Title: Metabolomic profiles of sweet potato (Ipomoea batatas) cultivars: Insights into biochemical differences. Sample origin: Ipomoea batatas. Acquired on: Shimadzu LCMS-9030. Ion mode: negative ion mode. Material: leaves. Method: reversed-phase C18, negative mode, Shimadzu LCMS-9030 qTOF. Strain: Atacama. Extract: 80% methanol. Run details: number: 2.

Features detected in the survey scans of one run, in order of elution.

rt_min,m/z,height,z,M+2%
6.41,593.160,1.3e3,-,-
6.41,575.258,1.2e3,-,-
6.42,579.213,2.1e3,-,-
6.42,721.949,1.6e3,-,-
6.42,576.171,1.1e3,-,-
6.42,724.211,3.9e3,-,-
6.42,722.111,1.5e3,3,-
6.42,721.295,1.4e3,-,-
6.42,722.016,1.2e3,-,-
6.42,707.226,1.1e3,-,-
6.42,573.489,1.0e3,-,-
6.42,580.843,9.7e2,-,-
6.43,769.215,1.6e3,1,-
6.43,579.847,2.4e3,-,-
6.43,726.209,2.2e3,1,-
6.43,722.188,1.7e3,-,-
6.43,717.244,1.2e3,-,-
6.43,580.858,1.2e3,-,-
6.43,715.246,1.1e3,-,-
6.43,722.078,9.9e2,-,-
6.44,476.269,3.2e3,1,-
6.44,659.261,2.3e3,1,-
6.44,391.261,2.1e3,-,-
6.44,577.708,1.5e3,-,-
6.44,781.233,1.4e3,-,-
6.44,750.229,1.1e3,-,-
6.44,721.834,1.0e3,-,-
6.44,579.576,9.8e2,-,-
6.45,309.174,2.7e3,-,-
6.45,771.209,1.1e3,-,-
6.45,681.235,2.1e3,-,-
6.45,569.275,1.5e3,-,-
6.45,577.939,1.1e3,-,-
6.45,446.090,1.5e3,1,-
6.45,436.061,1.4e3,-,-
6.45,698.371,1.1e3,-,-
6.46,405.277,2.0e3,1,-
6.46,697.228,3.6e3,1,-
6.46,578.875,2.9e3,-,-
6.46,687.339,1.0e3,-,-
